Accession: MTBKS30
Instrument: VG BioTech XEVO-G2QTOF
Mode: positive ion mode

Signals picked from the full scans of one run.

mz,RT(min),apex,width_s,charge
284.258,10.55,1.5e2,3,-
223.991,10.55,4.4e2,5,-
182.959,10.58,2.7e2,5,-
284.911,10.58,2.6e2,5,-
140.991,10.58,2.1e2,2,-
160.981,10.58,1.7e2,3,-
279.231,10.58,1.5e2,3,-
538.449,10.58,5.6e2,2,-
493.387,10.58,2.7e2,3,-
190.955,10.58,2.0e2,4,-
431.311,10.58,2.1e2,5,-
449.322,10.58,1.9e2,3,-
458.364,10.58,1.6e2,3,-
353.269,10.58,1.5e2,5,-
265.255,10.58,1.3e2,4,-
284.267,10.59,1.4e2,3,-
579.284,10.59,1.8e2,6,-
169.084,10.60,2.6e2,1,-
457.365,10.60,2.5e2,6,-
281.250,10.60,1.5e2,2,-
199.169,10.60,1.4e2,3,-
186.985,10.60,3.3e2,3,-
512.399,10.60,2.4e2,4,-
111.117,10.60,2.0e2,2,-
493.375,10.60,1.4e2,2,-
182.963,10.61,2.2e2,4,-
121.063,10.61,1.4e2,2,-
90.506,10.61,4.8e2,2,-
190.960,10.61,1.9e2,2,-
195.994,10.61,1.9e2,1,-
178.994,10.61,1.3e2,2,-
188.961,10.62,2.0e2,3,-
173.130,10.62,1.8e2,4,-
140.997,10.62,2.7e2,2,-
149.931,10.62,2.3e2,7,-
186.976,10.62,1.8e2,2,-
255.222,10.62,1.3e2,2,-
623.248,10.62,5.5e2,3,1
538.442,10.62,3.8e2,3,-
149.023,10.62,1.8e2,1,-
624.245,10.62,1.7e2,2,-
223.988,10.63,4.8e2,12,-
102.127,10.64,1.9e2,3,-
140.994,10.64,1.9e2,4,-
99.512,10.64,1.3e2,2,-
622.247,10.64,2.1e2,3,-
623.261,10.64,3.8e2,1,-
178.989,10.64,2.3e2,1,-
475.368,10.64,1.8e2,3,-
512.397,10.64,1.6e2,2,-
188.960,10.65,2.2e2,1,-
284.909,10.65,2.7e2,9,-
538.438,10.65,1.8e2,1,-
286.905,10.65,1.8e2,5,-
186.980,10.66,3.2e2,5,-
104.107,10.66,1.4e2,1,-
223.990,10.66,5.7e2,2,-
131.533,10.66,3.7e2,7,-
532.320,10.66,1.6e2,1,-
102.124,10.66,1.3e2,2,-
223.987,10.67,3.9e2,6,-
149.928,10.67,1.5e2,2,-
623.248,10.68,2.2e2,2,-
130.050,10.68,1.8e2,5,-
195.993,10.68,1.3e2,4,-
90.510,10.68,2.5e2,2,-
236.145,10.68,1.4e2,3,-
256.918,10.68,1.4e2,2,-
91.506,10.69,2.6e2,5,-
188.957,10.69,2.0e2,10,-
102.128,10.69,1.6e2,1,-
160.984,10.69,1.4e2,2,-
114.016,10.69,1.6e2,1,-
112.519,10.70,4.7e2,4,-
110.020,10.70,1.5e2,6,-
281.254,10.70,1.5e2,2,-
182.961,10.70,2.4e2,5,-
91.502,10.71,3.0e2,4,-
178.989,10.71,1.8e2,4,-
101.073,10.71,2.0e2,2,-
335.265,10.72,2.0e2,2,-
163.040,10.72,1.8e2,1,-
138.055,10.72,1.6e2,4,-
286.906,10.72,1.4e2,3,-
85.076,10.72,2.4e2,3,-
161.980,10.72,1.4e2,3,-
113.016,10.72,3.7e2,6,-
101.069,10.72,2.3e2,3,-
140.993,10.72,2.2e2,4,-
156.992,10.72,1.4e2,3,-
90.506,10.73,6.9e2,8,-
111.521,10.73,5.8e2,14,-
187.127,10.73,1.3e2,3,-
186.981,10.75,3.8e2,5,-
121.063,10.75,2.9e2,3,-
284.914,10.75,2.7e2,4,-
655.291,10.75,1.3e2,4,-
243.883,10.76,1.6e2,3,-
335.262,10.76,4.0e2,4,1
171.151,10.76,1.4e2,7,-
156.988,10.76,2.0e2,6,-
335.257,10.77,2.4e2,7,1
255.239,10.77,1.9e2,1,-
163.038,10.77,1.7e2,1,-
354.400,10.77,1.4e2,1,-
223.992,10.77,2.3e2,2,-
169.082,10.77,1.3e2,2,-
169.088,10.78,2.0e2,2,-
281.243,10.78,1.3e2,2,-
655.281,10.79,3.2e2,3,-
112.521,10.79,1.6e2,3,-
655.271,10.79,1.7e2,4,-
163.040,10.79,1.3e2,2,-
102.131,10.79,1.3e2,4,-
656.281,10.81,1.3e2,7,-
1213.505,10.81,2.2e2,3,-
1214.487,10.81,1.7e2,3,-
184.987,10.82,1.6e2,2,-
241.216,10.82,1.3e2,5,-
605.237,10.82,1.3e2,2,-
336.322,10.83,1.6e2,3,-
638.270,10.83,2.0e2,4,-
173.132,10.84,1.7e2,9,-
636.251,10.85,3.5e2,2,-
253.217,10.85,1.3e2,11,-
255.232,10.85,5.0e2,12,-
363.316,10.85,1.6e2,3,-
679.432,10.85,1.4e2,3,-
570.600,10.86,8.2e2,3,-
723.479,10.86,2.1e2,7,-
263.242,10.86,1.9e2,8,-
571.595,10.86,1.8e2,5,-
163.043,10.86,1.8e2,6,-
336.332,10.86,1.7e2,4,-
299.263,10.86,1.4e2,4,-
297.241,10.87,5.0e2,3,-
265.253,10.87,3.2e2,5,-
715.295,10.87,2.9e2,8,-
245.228,10.87,1.3e2,5,-
263.234,10.90,3.6e2,5,-
466.416,10.90,3.1e2,7,-
509.404,10.90,2.7e2,7,-
449.104,10.90,2.4e2,8,-
282.279,10.90,2.3e2,7,-
605.247,10.90,2.2e2,7,-
570.445,10.90,2.1e2,5,-
163.038,10.90,1.6e2,11,-
503.315,10.90,1.5e2,5,-
685.264,10.90,1.4e2,5,-
151.095,10.90,1.3e2,4,-
422.386,10.92,4.7e2,6,-
171.151,10.92,4.5e2,7,-
280.233,10.92,3.1e2,5,-
466.407,10.92,2.9e2,8,-
469.257,10.92,2.7e2,5,-
227.200,10.92,2.4e2,9,-
526.421,10.92,2.4e2,5,-
283.176,10.92,2.3e2,6,-
411.217,10.92,2.3e2,4,-
723.465,10.92,2.1e2,9,-
100.076,10.92,2.0e2,6,-
223.987,10.92,1.8e2,12,-
504.335,10.92,1.7e2,7,-
746.552,10.92,1.6e2,9,-
297.244,10.93,4.4e2,8,-
627.675,10.93,3.6e2,5,-
702.542,10.93,3.6e2,5,-
635.418,10.93,3.4e2,13,-
658.517,10.93,3.2e2,14,-
433.143,10.93,2.3e2,8,-
378.334,10.93,2.3e2,12,-
182.958,10.93,2.2e2,7,-
250.260,10.93,1.8e2,8,-
110.020,10.93,1.7e2,9,-
137.132,10.93,1.6e2,14,-
600.642,10.93,1.6e2,6,-
746.565,10.93,1.5e2,7,-
415.285,10.94,5.8e2,4,-
547.365,10.94,5.4e2,8,-
512.398,10.94,5.1e2,5,-
153.129,10.94,3.9e2,15,-
109.101,10.94,2.6e2,13,-
679.449,10.94,2.6e2,15,-
295.226,10.94,2.4e2,14,-
95.086,10.94,2.0e2,7,-
269.247,10.94,1.9e2,13,-
591.401,10.94,1.8e2,4,-
254.154,10.94,1.7e2,7,-
279.166,10.94,1.4e2,10,-
412.219,10.94,1.4e2,7,-
671.280,10.96,7.4e2,9,-
482.402,10.96,5.9e2,11,-
531.338,10.96,5.4e2,4,-
249.257,10.96,5.0e2,9,-
532.348,10.96,4.7e2,8,-
627.652,10.96,3.2e2,8,-
449.329,10.96,3.1e2,3,-
482.416,10.96,2.9e2,10,-
591.385,10.96,2.5e2,15,-
195.121,10.96,2.2e2,8,-
715.285,10.96,1.9e2,9,-
790.596,10.96,1.7e2,7,-
267.232,10.96,1.6e2,7,-
79.020,10.96,1.3e2,4,-
289.134,10.96,1.3e2,9,-
149.022,10.97,6.8e2,13,-
621.267,10.97,5.9e2,6,-
670.264,10.97,5.9e2,9,-
421.351,10.97,4.2e2,12,-
391.281,10.97,3.1e2,9,-
433.153,10.97,3.0e2,8,-
639.248,10.97,2.8e2,8,-
465.387,10.97,2.5e2,8,-
279.092,10.97,2.4e2,14,-
235.133,10.97,2.4e2,9,-
136.021,10.97,2.2e2,25,-
371.246,10.97,1.9e2,8,-
548.359,10.97,1.6e2,7,-
275.201,10.97,1.6e2,8,-
355.408,10.97,1.5e2,9,-
181.120,10.97,1.4e2,8,-
605.286,10.97,1.3e2,9,-
171.148,10.99,8.1e2,16,-
669.302,10.99,7.1e2,10,-
333.301,10.99,4.1e2,8,-
169.086,10.99,4.0e2,16,-
711.368,10.99,3.4e2,3,-
235.177,10.99,3.4e2,19,-
179.069,10.99,2.8e2,7,-
547.375,10.99,2.5e2,5,-
507.223,10.99,2.5e2,8,-
124.085,10.99,2.5e2,24,-
335.201,10.99,2.3e2,8,-
151.097,10.99,2.2e2,9,-
416.282,10.99,2.1e2,8,-
394.355,10.99,2.0e2,8,-
421.366,10.99,1.9e2,11,-
282.245,10.99,1.7e2,14,-
301.179,10.99,1.5e2,9,-
459.307,11.00,6.7e2,13,-
670.295,11.00,4.5e2,7,-
121.065,11.00,2.7e2,25,-
482.391,11.00,2.5e2,7,-
391.294,11.00,1.9e2,6,-
685.284,11.04,3.3e2,8,-
207.157,11.04,2.4e2,7,-
170.096,11.04,2.3e2,14,-
158.151,11.04,2.2e2,6,-
245.114,11.04,2.1e2,14,-
627.276,11.04,1.9e2,12,-
279.156,11.04,1.8e2,13,-
571.342,11.04,1.3e2,6,-
622.284,11.06,2.2e2,9,-
530.305,11.06,1.6e2,14,-
525.221,11.07,4.8e2,9,-
611.327,11.07,3.7e2,4,-
469.255,11.07,3.7e2,9,-
79.021,11.07,2.9e2,8,-
136.025,11.07,2.5e2,9,-
283.170,11.07,2.4e2,12,-
668.279,11.09,4.8e2,8,-
607.266,11.09,3.9e2,11,-
570.450,11.09,2.3e2,7,-
532.331,11.09,1.9e2,11,-
624.274,11.11,7.3e2,9,-
153.136,11.11,4.2e2,10,-
236.143,11.11,4.0e2,30,-
187.127,11.11,2.9e2,16,-
224.165,11.11,2.0e2,20,-
587.336,11.11,1.8e2,23,-
659.219,11.13,6.6e2,6,-
282.221,11.13,4.1e2,6,-
647.224,11.13,4.1e2,6,-
1230.525,11.13,3.6e2,8,-
207.161,11.13,3.5e2,16,-
669.267,11.13,3.4e2,10,-
284.335,11.13,1.6e2,19,-
652.266,11.13,1.6e2,10,-
607.242,11.17,3.2e2,11,-
657.260,11.19,8.7e2,9,-
608.274,11.19,7.0e2,10,-
626.266,11.19,5.7e2,11,-
669.245,11.19,3.4e2,10,-
640.253,11.19,2.9e2,8,-
682.266,11.19,2.3e2,5,-
624.261,11.21,7.4e2,11,-
659.257,11.21,2.2e2,5,-
1223.501,11.21,1.5e2,6,-
635.240,11.21,1.5e2,8,-
651.234,11.21,1.4e2,9,-
657.289,11.23,8.5e2,6,-
811.527,11.23,2.1e2,11,-
611.279,11.23,1.8e2,5,-
622.298,11.23,1.7e2,10,-
628.507,11.23,1.5e2,7,-
589.249,11.25,1.4e2,11,-
130.159,11.26,3.8e2,15,-
182.190,11.26,3.7e2,12,-
142.097,11.26,2.8e2,25,-
114.092,11.26,2.4e2,5,-
130.124,11.26,2.1e2,7,-
517.345,11.29,1.6e2,15,-
295.218,11.29,1.3e2,7,-
240.157,11.30,3.6e2,10,-
242.284,11.30,3.5e2,6,-
485.259,11.30,1.6e2,7,-
544.226,11.30,1.5e2,13,-
191.959,11.30,1.4e2,7,-
505.294,11.31,6.3e2,7,1
422.295,11.31,4.7e2,7,-
661.255,11.31,4.5e2,4,-
469.257,11.31,3.2e2,14,-
254.155,11.31,3.1e2,11,-
169.083,11.31,3.1e2,11,-
79.021,11.31,2.7e2,11,-
423.303,11.31,2.2e2,4,-
767.496,11.31,1.7e2,9,-
547.357,11.31,1.6e2,8,-
503.332,11.31,1.6e2,19,-
112.090,11.31,1.4e2,11,-
531.345,11.33,8.5e2,8,-
207.156,11.33,3.0e2,24,-
347.183,11.33,2.2e2,10,-
112.085,11.33,1.6e2,15,-
86.078,11.33,1.3e2,27,-
146.980,11.34,6.1e2,39,-
532.328,11.34,4.7e2,8,-
236.961,11.34,3.2e2,7,-
621.273,11.34,3.1e2,7,-
234.962,11.34,2.8e2,8,-
152.108,11.34,2.8e2,10,-
571.346,11.34,2.1e2,11,-
533.342,11.34,2.0e2,3,-
187.124,11.34,1.8e2,20,-
283.166,11.34,1.6e2,15,-
179.065,11.34,1.6e2,10,-
473.322,11.34,1.5e2,5,-
100.073,11.34,1.4e2,8,-
413.166,11.34,1.3e2,9,-
509.229,11.36,3.8e2,6,-
240.162,11.36,2.2e2,8,-
170.090,11.36,1.9e2,7,-
413.173,11.36,1.6e2,11,-
504.281,11.36,1.5e2,11,-
235.180,11.37,3.8e2,7,-
339.340,11.37,3.3e2,6,-
367.189,11.37,3.1e2,10,-
565.140,11.37,2.7e2,8,-
622.260,11.37,2.1e2,7,-
351.195,11.37,2.0e2,9,-
353.209,11.37,1.6e2,9,-
542.228,11.37,1.5e2,5,-
104.107,11.38,7.5e2,54,-
363.158,11.38,2.5e2,8,-
504.288,11.38,2.4e2,7,-
152.104,11.38,1.6e2,7,-
639.296,11.42,3.7e2,7,-
648.247,11.42,3.0e2,5,-
1132.496,11.42,2.1e2,5,-
102.071,11.42,2.1e2,7,-
657.293,11.42,1.9e2,5,-
136.019,11.42,1.6e2,10,-
275.120,11.42,1.4e2,16,-
335.195,11.44,3.0e2,14,-
507.214,11.44,2.9e2,17,-
677.255,11.44,1.6e2,3,-
88.113,11.44,1.5e2,3,-
321.139,11.44,1.3e2,7,-
637.282,11.45,4.7e2,9,-
422.312,11.45,1.7e2,8,-
317.135,11.45,1.5e2,9,-
637.296,11.46,8.2e2,6,-
236.138,11.46,3.1e2,8,-
103.955,11.46,1.4e2,17,-
339.348,11.47,2.6e2,4,-
111.092,11.47,1.8e2,9,-
235.183,11.47,1.6e2,7,-
610.180,11.47,1.4e2,10,-
279.089,11.47,1.4e2,11,-
100.076,11.47,1.3e2,21,-
527.219,11.48,2.4e2,10,-
128.104,11.48,2.3e2,5,-
351.188,11.48,2.0e2,7,-
235.136,11.48,1.5e2,14,-
409.182,11.48,1.3e2,10,-
279.160,11.50,5.8e2,7,-
354.406,11.50,5.5e2,29,-
541.223,11.50,4.1e2,10,-
399.202,11.50,2.2e2,10,-
526.230,11.51,7.0e2,15,-
336.326,11.51,4.4e2,4,-
512.299,11.51,2.1e2,5,-
365.160,11.51,1.8e2,10,-
381.170,11.51,1.7e2,11,-
409.277,11.51,1.6e2,6,-
170.093,11.51,1.5e2,10,-
504.299,11.51,1.5e2,6,-
941.613,11.55,5.7e2,6,-
898.606,11.55,4.3e2,16,-
541.212,11.55,2.9e2,16,-
